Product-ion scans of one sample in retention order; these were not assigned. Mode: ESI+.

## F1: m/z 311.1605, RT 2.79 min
311.1601	100
309.1312	28
296.2126	15
294.1514	24
293.1348	21
289.1080	20
275.1525	25
259.1182	17
259.1039	19
247.0609	16
235.1058	15
218.0701	21
215.0711	21
211.0922	18
195.1070	20
189.1126	15
167.0815	15
114.0671	19

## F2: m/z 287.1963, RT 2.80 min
287.1989	89
285.1355	100
269.1422	36
266.0589	36
264.1750	39
251.1213	36
249.0214	31
243.0866	34
196.1373	41
185.1367	32
181.0494	36
175.0899	34
172.1274	36
148.0732	43
141.0883	36
100.0783	32
98.0937	38
97.0276	32

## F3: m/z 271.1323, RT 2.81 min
254.1350	28
252.1734	29
251.0877	100
236.1746	27
235.1362	30
212.1657	56
189.0451	54
188.0820	34
187.1090	37
168.1440	27
161.0612	31
154.0945	29
147.1158	32
137.1202	28
114.0576	39
99.1008	28
97.0603	33
91.0208	39

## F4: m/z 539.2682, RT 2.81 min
539.2665	100
482.2620	3
482.2232	1
481.2625	11
481.2053	1
481.1478	1
391.1676	1
366.1355	1
337.0930	2
293.1408	1
291.1105	1
267.1512	1
265.1397	1
244.0867	1
243.1248	1
237.1009	1
227.0622	1
222.9963	1

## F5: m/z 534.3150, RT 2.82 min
534.3151	100
531.1257	10
518.2833	11
517.2866	54
517.2388	17
517.2199	13
481.2137	9
365.1393	14
337.1105	53
337.0759	10
291.0932	11
281.1891	10
209.1312	10
176.9980	11
161.0457	10
159.0986	9
147.0450	13
103.0339	28

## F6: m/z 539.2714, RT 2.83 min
539.2681	100
537.2854	6
482.2700	6
481.2575	19
338.1028	7
337.1101	18
299.1442	5
270.1855	10
261.1238	4
254.0608	4
245.1015	5
233.0591	6
227.1313	8
224.1164	4
223.1003	6
205.0982	4
172.1164	6
165.0659	6

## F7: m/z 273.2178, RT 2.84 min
273.2162	100
271.2462	9
271.1410	12
257.1277	24
196.1077	7
191.0926	8
190.0527	9
189.1193	14
153.0908	7
149.0581	8
143.0677	8
141.1283	10
112.0702	9
110.1021	10
107.0499	8
99.0793	7
97.1006	8
86.1001	8

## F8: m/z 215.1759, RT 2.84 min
215.1736	100
201.2305	1
200.1499	6
198.1532	24
197.1616	5
197.1136	7
187.1795	4
181.1263	4
180.1694	5
179.0959	9
171.1277	3
170.1501	6
156.1373	6
129.0866	4
99.0720	6
87.0462	5

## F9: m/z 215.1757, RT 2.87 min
215.1772	100
210.0539	1
200.2566	1
199.1424	2
198.1466	32
198.0991	3
197.1645	1
197.1024	4
196.1495	1
172.1616	2
171.1403	4
169.1199	2
155.1012	2
155.0712	2
128.1198	2
112.9521	2
99.0787	6
93.0593	3

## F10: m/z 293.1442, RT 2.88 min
293.1422	100
277.1896	22
277.0976	21
276.1812	13
271.1272	14
262.1171	17
251.0829	25
235.0731	17
233.0619	20
218.0822	16
207.0569	27
187.0693	13
183.0792	24
173.0823	13
141.1206	14
133.0893	14
125.1019	18
87.0422	13

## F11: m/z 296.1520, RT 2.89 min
296.1527	100
280.0908	33
277.1165	27
276.9773	23
266.1513	30
259.1342	44
259.0804	24
235.0534	22
223.0987	23
219.2231	36
215.0280	39
189.1671	25
183.1414	27
175.0984	25
164.0956	24
126.0592	26
95.0906	29
89.0597	24

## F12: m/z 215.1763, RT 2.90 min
215.1777	100
199.1525	5
199.1254	5
198.1523	16
197.1059	4
197.0747	3
191.0256	6
181.1251	3
180.1376	3
179.1149	3
171.0934	3
170.1388	4
154.1255	4
118.0558	3
99.0804	7
98.0396	3
95.0843	4
86.1004	7

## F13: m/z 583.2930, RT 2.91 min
583.2919	100
526.2961	3
525.3011	11
525.2820	10
338.1100	4
337.1030	12
325.1088	5
324.1542	3
285.1292	6
277.1863	3
277.0980	3
273.0896	3
268.1624	5
268.1365	4
267.1561	63
267.0667	3
257.0820	3
252.1307	3

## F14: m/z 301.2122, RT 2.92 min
301.2117	100
299.0386	5
283.1280	4
266.1749	6
265.2013	5
255.2077	6
240.1931	5
237.2014	6
229.1967	3
223.0699	6
206.9545	4
183.1322	4
168.1758	4
164.1453	4
135.0930	3
129.0775	6
127.0787	5
86.0986	5

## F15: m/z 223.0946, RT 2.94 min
223.0953	100
219.0678	7
205.1258	5
199.0667	8
190.0457	7
189.1213	7
184.1696	8
183.0268	9
179.0099	10
175.0529	8
165.1319	21
163.1331	27
163.1015	10
152.0614	7
136.0981	12
121.1103	5
115.0760	14
111.0811	14

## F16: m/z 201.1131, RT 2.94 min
184.1292	13
183.1050	100
182.1090	44
179.0025	88
178.9840	33
176.9628	32
169.9928	35
167.1018	26
156.1018	44
154.9923	46
141.0556	9
139.0723	44
138.0976	45
137.0945	53
119.0875	29
116.9863	40
101.0298	44
95.0868	45

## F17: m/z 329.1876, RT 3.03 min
327.1970	10
327.0700	10
311.2118	10
300.1782	9
295.2057	9
222.1556	11
221.1349	13
221.1091	10
217.1080	9
215.0216	10
212.1138	9
199.0917	14
177.1039	42
173.0460	9
166.0949	14
133.0829	75
131.0656	10
89.0597	100

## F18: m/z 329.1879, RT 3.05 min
327.2314	100
327.1779	97
310.1629	62
307.1724	75
294.1726	64
268.1839	60
261.1170	55
239.1183	63
222.0618	57
189.0724	57
185.1196	58
181.0768	53
181.0571	63
177.0886	70
149.0591	54
133.0794	58
129.0600	60
89.0598	93

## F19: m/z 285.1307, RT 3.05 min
283.1471	100
283.1173	46
269.1346	71
267.1558	51
265.2596	62
252.1621	48
247.2461	44
240.1884	36
229.0869	36
201.1218	49
175.1110	36
166.0862	41
163.1485	78
157.1235	40
154.1272	40
153.1360	35
116.0792	40
91.0579	36

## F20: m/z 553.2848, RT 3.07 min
553.2797	100
551.2828	12
551.2375	7
550.2662	6
507.2820	6
495.2729	6
481.2476	5
437.2177	5
337.1067	19
323.1596	6
323.1047	6
323.0348	6
305.1369	6
289.1039	6
283.1567	5
252.1610	5
229.1932	11
98.0670	6

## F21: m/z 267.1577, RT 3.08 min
267.1557	100
265.1441	7
251.1107	5
250.1861	8
245.0587	6
235.0197	5
225.1212	5
218.0911	7
209.1196	19
209.0914	5
206.0892	12
206.0589	8
205.0785	8
191.1027	5
191.0633	18
190.0648	10
174.0647	10
163.0868	6

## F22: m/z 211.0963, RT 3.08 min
211.0935	58
197.0019	7
194.1183	6
193.1284	11
193.0888	7
177.0078	7
169.0869	10
166.1217	8
157.1264	9
151.8147	5
150.0697	13
149.0624	100
149.0127	8
139.0427	7
120.0554	13
106.0385	9
105.0328	37
83.0478	9

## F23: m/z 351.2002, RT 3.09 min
349.1879	28
349.1546	53
309.1805	39
283.1671	39
283.1340	21
245.0684	22
195.1045	21
193.0771	19
189.1104	43
177.1098	94
171.0999	28
166.0874	35
144.0847	25
143.0828	21
133.0843	62
90.0558	19
89.1101	20
89.0629	100

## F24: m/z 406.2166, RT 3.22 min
406.2159	100
404.3017	25
391.2093	26
259.1048	22
255.0807	24
233.0756	66
233.0543	31
221.1259	43
208.1293	28
205.0706	32
172.1391	26
163.1012	27
155.0432	22
150.1243	26
133.0857	42
133.0415	26
124.0792	26
101.0965	23

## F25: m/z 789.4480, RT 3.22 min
789.4406	100
786.4925	4
545.1609	4
501.2911	3
501.1953	3
500.2017	5
499.1940	4
463.0651	3
413.2467	3
383.0994	3
309.1925	3
219.1237	4
210.0697	3
196.0987	3
179.1089	5
177.0983	5
141.0941	3
129.0657	3

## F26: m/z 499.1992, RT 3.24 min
499.2002	100
497.1977	19
497.1779	21
496.2758	11
479.3037	15
461.2376	11
453.1686	12
381.2033	11
337.1013	30
329.0374	11
299.0007	16
267.1221	23
261.1272	14
248.0960	11
214.1492	24
214.1385	20
196.1320	20
156.1324	12

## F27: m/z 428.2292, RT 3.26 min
428.2282	29
413.3287	64
313.2545	25
313.2277	24
312.2253	33
311.2267	100
299.2387	29
273.0708	96
261.1188	24
233.0837	57
231.0806	30
211.0932	50
177.1131	24
149.0647	53
105.0399	24
97.0295	25
96.0605	23
95.0497	24

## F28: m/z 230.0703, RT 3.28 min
230.0695	33
225.0671	14
216.0308	13
215.0241	43
212.0958	32
211.0910	14
208.0531	6
207.0498	14
198.0020	9
197.0106	40
181.0396	15
179.0047	11
163.0289	11
150.0636	89
149.0608	22
145.0145	18
106.0384	19
105.0337	100

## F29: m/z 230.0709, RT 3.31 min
230.0690	30
215.0261	52
212.1853	10
212.1015	25
211.1308	10
211.1044	12
207.0565	18
205.0123	8
197.0095	15
179.0033	22
160.9931	14
150.0625	51
149.0626	54
141.1281	11
106.0370	13
105.0772	9
105.0338	100
105.0120	9

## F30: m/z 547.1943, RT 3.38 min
339.1129	3
338.1088	18
337.1041	100
234.0888	3
233.0767	15

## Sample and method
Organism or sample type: Homo sapiens
Instrument: maXis
Sample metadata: treatment: decomposition of donor body outdoors; material: skin swab; method: reverse phase C18, positive ESI, maXis II; extract: 80% methanol; clinical group: deceased
Study: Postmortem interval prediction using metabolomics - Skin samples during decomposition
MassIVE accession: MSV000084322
